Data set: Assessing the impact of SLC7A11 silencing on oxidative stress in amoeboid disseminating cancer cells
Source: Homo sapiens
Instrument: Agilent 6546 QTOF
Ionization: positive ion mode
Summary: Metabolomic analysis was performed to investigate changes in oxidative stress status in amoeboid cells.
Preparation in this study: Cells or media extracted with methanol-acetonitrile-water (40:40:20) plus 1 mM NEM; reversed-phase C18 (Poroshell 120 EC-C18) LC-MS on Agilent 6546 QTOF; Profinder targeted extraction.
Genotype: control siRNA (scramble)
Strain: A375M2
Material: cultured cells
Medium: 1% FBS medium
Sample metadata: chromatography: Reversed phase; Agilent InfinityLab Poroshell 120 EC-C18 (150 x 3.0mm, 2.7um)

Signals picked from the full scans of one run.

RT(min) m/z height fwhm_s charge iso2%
18.73 371.175 6.0e3 12 - -
18.73 351.134 5.3e3 5 - -
18.73 326.950 5.1e3 4 - -
18.73 321.251 5.0e3 29 - -
18.75 209.153 2.4e4 7 - -
18.75 653.289 1.2e4 5 - -
18.77 440.408 1.6e4 5 - -
18.77 309.325 9.4e3 5 - -
18.77 511.248 7.6e3 32 - -
18.77 696.296 7.3e3 6 - -
18.77 583.212 5.2e3 4 - -
18.77 108.044 5.2e3 12 - -
18.78 383.287 7.8e3 10 - -
18.78 881.351 7.4e3 8 - -
18.78 451.192 6.6e3 4 - -
18.78 400.369 6.2e3 4 - -
18.78 357.260 6.0e3 10 - -
18.78 275.172 4.9e3 39 - -
18.80 542.439 2.4e4 4 - -
18.80 358.365 1.8e4 6 1 39
18.80 527.253 1.5e4 5 - -
18.80 322.179 9.1e3 6 - -
18.80 349.233 6.9e3 40 - -
18.80 394.253 6.9e3 24 - -
18.80 323.181 6.8e3 24 - -
18.80 316.223 6.4e3 8 - -
18.80 337.160 5.9e3 8 - -
18.82 205.157 1.3e4 8 - -
18.82 104.106 9.3e3 22 - -
18.82 387.270 7.0e3 10 - -
18.82 374.361 6.8e3 9 - -
18.82 293.207 6.3e3 26 - -
18.82 566.319 5.3e3 6 - -
18.83 353.227 6.3e3 46 - -
18.83 343.244 5.9e3 6 - -
18.83 292.224 5.7e3 6 - -
18.85 314.340 1.5e4 6 - -
18.85 491.223 8.2e3 17 - -
18.85 299.218 6.8e3 8 - -
18.85 226.215 6.7e3 9 - -
18.85 321.202 6.1e3 53 - -
18.85 405.259 5.9e3 15 - -
18.85 204.039 5.3e3 35 - -
18.87 358.348 2.6e4 38 1 -
18.87 585.301 1.5e4 7 1 -
18.87 407.358 9.6e3 10 - -
18.87 359.351 7.1e3 41 - -
18.87 442.387 6.9e3 6 - -
18.87 341.153 5.8e3 4 - -
18.88 385.377 2.4e4 9 - -
18.88 741.412 2.2e4 7 1 23
18.88 399.097 1.5e4 6 - -
18.88 755.391 1.1e4 6 - -
18.88 105.044 9.4e3 6 - -
18.88 355.367 9.4e3 14 - -
18.88 381.087 8.1e3 4 - -
18.88 305.207 7.8e3 68 - -
18.88 333.313 7.6e3 35 - -
18.88 317.207 6.7e3 26 - -
18.88 663.360 5.8e3 4 - -
18.88 467.275 5.2e3 21 - -
18.88 485.212 5.1e3 4 - -
18.88 773.397 5.1e3 4 - -
18.90 244.130 2.5e4 8 1 -
18.90 484.228 1.8e4 6 1 -
18.90 221.095 9.9e3 5 - -
18.90 149.022 6.0e3 34 - -
18.90 445.255 5.4e3 7 - -
18.92 543.225 1.1e4 6 - -
18.92 249.156 7.0e3 56 - -
18.93 581.254 8.7e3 7 - -
18.93 487.228 7.4e3 24 - -
18.93 437.191 6.3e3 17 - -
18.93 399.283 6.1e3 20 - -
18.93 380.265 5.6e3 77 - -
18.93 881.530 5.1e3 4 - -
18.93 319.056 4.9e3 30 - -
18.95 391.209 7.7e3 5 - -
18.95 379.128 6.2e3 7 - -
18.95 403.147 6.1e3 10 - -
18.97 365.264 1.9e4 28 - -
18.97 563.372 6.5e3 35 - -
18.97 481.402 6.3e3 6 - -
18.97 281.258 5.5e3 15 - -
18.98 414.268 1.1e4 51 - -
18.98 389.361 1.1e4 45 - -
18.98 850.550 7.5e3 61 - -
18.98 570.385 6.3e3 25 - -
18.98 429.186 5.8e3 5 - -
18.98 645.311 5.8e3 13 - -
18.98 395.202 5.6e3 5 - -
18.98 237.110 5.6e3 33 - -
18.98 542.292 5.2e3 4 - -
19.00 369.382 2.6e4 13 1 -
19.00 119.085 2.2e4 7 - -
19.00 554.284 1.3e4 6 1 -
19.00 576.267 1.2e4 6 1 -
19.00 433.181 1.0e4 7 - -
19.00 598.248 8.7e3 5 - -
19.00 745.398 7.5e3 5 - -
